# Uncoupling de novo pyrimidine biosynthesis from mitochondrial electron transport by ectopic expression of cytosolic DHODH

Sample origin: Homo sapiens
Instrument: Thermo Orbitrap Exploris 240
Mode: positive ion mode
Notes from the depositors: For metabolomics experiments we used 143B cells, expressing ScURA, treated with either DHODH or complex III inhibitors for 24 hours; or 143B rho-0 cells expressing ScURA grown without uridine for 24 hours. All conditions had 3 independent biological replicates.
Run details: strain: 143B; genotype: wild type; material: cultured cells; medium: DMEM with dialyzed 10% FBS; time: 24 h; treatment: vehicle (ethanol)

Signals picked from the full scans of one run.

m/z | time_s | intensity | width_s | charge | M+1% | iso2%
446.187 | 501 | 2.0e5 | 10 | - | - | -
145.050 | 501 | 1.5e5 | 18 | - | - | -
839.200 | 501 | 1.1e5 | 11 | 3 | 86 | -
892.877 | 501 | 1.0e5 | 7 | 3 | 132 | -
335.279 | 501 | 1.0e5 | 14 | - | - | -
798.049 | 501 | 9.3e4 | 6 | - | - | -
324.997 | 501 | 9.1e4 | 7 | - | - | -
88.039 | 502 | 6.5e5 | 12 | - | - | -
187.001 | 502 | 5.7e5 | 14 | - | - | -
323.002 | 502 | 3.2e5 | 8 | - | - | -
122.071 | 502 | 2.3e5 | 22 | - | - | -
829.772 | 502 | 2.0e5 | 5 | - | - | -
843.204 | 502 | 1.8e5 | 10 | - | - | -
240.144 | 502 | 1.7e5 | 124 | - | - | -
74.024 | 502 | 1.6e5 | 12 | - | - | -
772.799 | 502 | 1.2e5 | 16 | - | - | -
89.060 | 502 | 1.0e5 | 14 | - | - | -
777.418 | 503 | 1.1e6 | 22 | - | - | -
284.197 | 503 | 3.8e5 | 26 | - | - | -
188.997 | 503 | 2.5e5 | 16 | - | - | -
93.532 | 503 | 2.0e5 | 28 | - | - | -
327.008 | 503 | 1.9e5 | 42 | - | - | -
339.264 | 503 | 1.6e5 | 27 | - | - | -
893.291 | 503 | 1.6e5 | 9 | - | - | -
777.804 | 503 | 1.5e5 | 7 | - | - | -
870.323 | 503 | 1.5e5 | 22 | - | - | -
191.111 | 503 | 1.3e5 | 35 | - | - | -
400.244 | 503 | 1.3e5 | 29 | - | - | -
741.127 | 504 | 1.2e6 | 14 | 1 | 29 | 8
388.182 | 504 | 9.0e5 | 15 | 1 | 17 | -
842.286 | 504 | 8.9e5 | 27 | - | - | -
230.991 | 504 | 8.2e5 | 14 | - | - | -
842.370 | 504 | 6.1e5 | 11 | - | - | -
840.617 | 504 | 2.2e5 | 31 | - | - | -
721.961 | 504 | 1.8e5 | 11 | - | - | -
196.080 | 504 | 1.5e5 | 28 | - | - | -
828.086 | 504 | 1.3e5 | 7 | - | - | -
839.367 | 504 | 1.1e5 | 7 | - | - | -
237.196 | 504 | 9.9e4 | 26 | - | - | -
343.124 | 505 | 1.1e6 | 19 | - | - | -
360.150 | 505 | 9.1e5 | 21 | - | - | -
266.115 | 505 | 7.6e5 | 20 | - | - | -
116.034 | 505 | 3.1e5 | 14 | - | - | -
163.060 | 505 | 2.8e5 | 17 | - | - | -
797.047 | 505 | 2.6e5 | 14 | - | - | -
841.367 | 505 | 2.2e5 | 12 | - | - | -
228.028 | 505 | 2.0e5 | 14 | - | - | -
776.357 | 505 | 1.6e5 | 9 | - | - | -
212.088 | 505 | 1.3e5 | 29 | - | - | -
85.028 | 505 | 1.2e5 | 14 | - | - | -
272.018 | 505 | 1.2e5 | 11 | - | - | -
776.311 | 505 | 9.2e4 | 7 | - | - | -
426.992 | 505 | 7.3e4 | 11 | - | - | -
276.119 | 506 | 8.4e5 | 11 | 1 | 12 | -
231.098 | 506 | 6.4e5 | 10 | - | - | -
325.113 | 506 | 6.3e5 | 17 | - | - | -
777.649 | 506 | 4.3e5 | 4 | - | - | -
776.402 | 506 | 2.5e5 | 15 | - | - | -
172.116 | 506 | 1.9e5 | 43 | - | - | -
772.643 | 506 | 1.4e5 | 9 | - | - | -
105.074 | 506 | 1.2e5 | 32 | - | - | -
837.280 | 506 | 1.2e5 | 7 | - | - | -
267.108 | 507 | 2.5e5 | 19 | - | - | -
415.175 | 507 | 2.3e5 | 12 | - | - | -
771.490 | 507 | 1.6e5 | 6 | - | - | -
829.700 | 507 | 1.5e5 | 15 | - | - | -
813.278 | 507 | 1.5e5 | 7 | - | - | -
212.090 | 507 | 1.1e5 | 6 | - | - | -
144.048 | 507 | 1.0e5 | 14 | - | - | -
93.569 | 507 | 9.2e4 | 22 | - | - | -
302.064 | 507 | 4.3e5 | 12 | - | - | -
67.677 | 507 | 3.5e5 | 7 | - | - | -
837.113 | 507 | 2.6e5 | 11 | - | - | -
834.369 | 507 | 2.3e5 | 9 | - | - | -
870.180 | 507 | 2.1e5 | 13 | - | - | -
870.609 | 507 | 1.7e5 | 14 | - | - | -
156.991 | 507 | 1.3e5 | 29 | - | - | -
252.144 | 507 | 1.3e5 | 41 | - | - | -
279.686 | 507 | 1.0e5 | 17 | - | - | -
205.082 | 507 | 1.0e5 | 11 | - | - | -
572.068 | 508 | 2.6e5 | 13 | - | - | -
721.746 | 508 | 2.2e5 | 20 | - | - | -
88.076 | 508 | 2.2e5 | 48 | - | - | -
306.181 | 508 | 2.1e5 | 33 | - | - | -
870.038 | 508 | 2.1e5 | 14 | - | - | -
93.550 | 508 | 1.7e5 | 29 | - | - | -
213.094 | 508 | 1.6e5 | 10 | - | - | -
93.523 | 508 | 1.5e5 | 27 | - | - | -
546.203 | 508 | 1.1e5 | 20 | - | - | -
97.028 | 508 | 1.0e5 | 18 | - | - | -
193.134 | 508 | 8.1e4 | 37 | - | - | -
342.140 | 508 | 7.2e4 | 7 | - | - | -
846.513 | 508 | 7.0e4 | 10 | - | - | -
407.166 | 509 | 6.3e5 | 9 | 1 | 21 | -
69.457 | 509 | 2.5e5 | 11 | - | - | -
869.895 | 509 | 2.3e5 | 9 | - | - | -
721.674 | 509 | 2.2e5 | 8 | - | - | -
152.023 | 509 | 1.5e5 | 13 | - | - | -
234.185 | 509 | 7.2e4 | 6 | - | - | -
284.053 | 510 | 7.0e5 | 14 | - | - | -
809.012 | 510 | 1.5e5 | 11 | - | - | -
861.055 | 510 | 1.3e5 | 14 | - | - | -
196.126 | 510 | 1.2e5 | 187 | - | - | -
371.316 | 510 | 1.1e5 | 39 | - | - | -
298.186 | 510 | 1.0e5 | 275 | - | - | -
172.153 | 510 | 7.9e4 | 349 | - | - | -
126.055 | 511 | 4.3e5 | 16 | - | - | -
840.367 | 511 | 2.5e5 | 13 | - | - | -
96.044 | 511 | 2.0e5 | 17 | - | - | -
842.621 | 511 | 1.8e5 | 6 | - | - | -
214.099 | 511 | 1.6e5 | 32 | - | - | -
608.048 | 511 | 1.5e5 | 11 | - | - | -
773.645 | 511 | 1.5e5 | 6 | - | - | -
840.284 | 511 | 1.4e5 | 10 | - | - | -
226.180 | 511 | 1.3e5 | 39 | - | - | -
225.196 | 511 | 1.3e5 | 29 | - | - | -
811.169 | 511 | 1.2e5 | 10 | - | - | -
857.788 | 511 | 8.6e4 | 7 | - | - | -
187.072 | 511 | 8.1e4 | 8 | - | - | -
223.180 | 511 | 8.0e4 | 10 | - | - | -
289.237 | 511 | 7.4e4 | 22 | - | - | -
314.269 | 511 | 7.2e4 | 31 | - | - | -
608.056 | 512 | 3.6e5 | 14 | - | - | -
892.374 | 512 | 2.2e5 | 22 | - | - | -
98.060 | 512 | 2.0e5 | 19 | - | - | -
212.102 | 512 | 1.6e5 | 8 | - | - | -
89.060 | 512 | 9.2e4 | 348 | - | - | -
776.956 | 513 | 1.2e6 | 23 | - | - | -
144.066 | 513 | 1.1e6 | 15 | 1 | 9 | -
206.091 | 513 | 2.6e5 | 15 | - | - | -
187.126 | 513 | 2.0e5 | 372 | - | - | -
892.208 | 513 | 1.7e5 | 7 | - | - | -
892.291 | 513 | 1.2e5 | 8 | - | - | -
267.196 | 513 | 1.1e5 | 122 | - | - | -
728.049 | 513 | 1.0e5 | 7 | - | - | -
841.451 | 514 | 7.2e5 | 29 | - | - | -
615.155 | 514 | 3.9e5 | 13 | 1 | 23 | -
212.043 | 514 | 3.4e5 | 11 | - | - | -
204.092 | 514 | 2.5e5 | 13 | - | - | -
93.541 | 514 | 2.2e5 | 29 | - | - | -
204.080 | 514 | 2.2e5 | 13 | - | - | -
892.458 | 514 | 1.7e5 | 21 | - | - | -
653.147 | 514 | 1.6e5 | 27 | - | - | -
274.092 | 514 | 1.3e5 | 13 | - | - | -
893.601 | 514 | 1.3e5 | 8 | - | - | -
838.367 | 514 | 1.3e5 | 13 | - | - | -
127.039 | 514 | 1.0e5 | 24 | - | - | -
287.941 | 514 | 8.3e4 | 10 | - | - | -
292.103 | 514 | 7.7e4 | 10 | - | - | -
776.879 | 515 | 7.5e5 | 15 | - | - | -
324.059 | 515 | 2.3e5 | 12 | - | - | -
839.451 | 515 | 1.8e5 | 6 | - | - | -
840.867 | 515 | 1.1e5 | 7 | - | - | -
60.044 | 515 | 9.8e4 | 12 | - | - | -
839.278 | 515 | 9.7e4 | 10 | - | - | -
784.054 | 515 | 9.7e4 | 5 | - | - | -
78.452 | 515 | 8.5e4 | 7 | - | - | -
426.992 | 515 | 8.2e4 | 9 | - | - | -
224.113 | 515 | 7.4e4 | 75 | - | - | -
262.103 | 516 | 2.1e5 | 12 | - | - | -
338.077 | 516 | 1.9e5 | 8 | - | - | -
721.817 | 516 | 1.4e5 | 7 | - | - | -
843.285 | 516 | 1.2e5 | 9 | - | - | -
131.118 | 516 | 8.7e4 | 21 | - | - | -
646.045 | 516 | 7.5e4 | 5 | - | - | -
191.066 | 516 | 7.0e4 | 6 | - | - | -
849.950 | 517 | 4.5e5 | 5 | - | - | -
842.537 | 517 | 2.0e5 | 5 | 3 | 80 | -
277.140 | 517 | 1.7e5 | 8 | - | - | -
849.699 | 517 | 1.6e5 | 7 | 3 | 219 | -
813.277 | 517 | 1.5e5 | 5 | - | - | -
235.093 | 517 | 1.5e5 | 10 | - | - | -
835.448 | 517 | 1.4e5 | 6 | - | - | -
776.310 | 517 | 1.2e5 | 8 | - | - | -
730.012 | 517 | 1.2e5 | 7 | - | - | -
784.801 | 517 | 1.0e5 | 6 | - | - | -
840.700 | 517 | 9.0e4 | 5 | - | - | -
849.866 | 518 | 3.7e5 | 10 | 1 | 21 | -
850.200 | 518 | 2.2e5 | 18 | - | - | -
829.844 | 518 | 1.6e5 | 10 | - | - | -
838.033 | 518 | 1.3e5 | 6 | - | - | -
450.019 | 518 | 1.0e5 | 9 | - | - | -
850.452 | 519 | 1.3e5 | 8 | - | - | -
236.957 | 519 | 8.4e4 | 32 | - | - | -
241.031 | 519 | 7.3e4 | 10 | - | - | -
843.033 | 519 | 7.1e4 | 18 | - | - | -
654.771 | 520 | 7.0e4 | 10 | - | - | -
514.838 | 521 | 1.3e5 | 18 | - | - | -
556.794 | 521 | 1.2e5 | 27 | - | - | -
418.857 | 521 | 1.1e5 | 25 | - | - | -
103.956 | 521 | 8.8e4 | 24 | - | - | -
438.843 | 522 | 7.6e5 | 35 | - | - | -
849.782 | 522 | 1.7e5 | 14 | 3 | 178 | -
850.285 | 522 | 1.6e5 | 21 | - | - | -
784.956 | 522 | 9.9e4 | 9 | - | - | -
178.123 | 522 | 8.5e4 | 60 | - | - | -
784.724 | 522 | 8.3e4 | 10 | - | - | -
833.209 | 522 | 7.9e4 | 20 | - | - | -
146.980 | 522 | 1.1e6 | 26 | - | - | -
336.894 | 522 | 7.0e5 | 33 | - | - | -
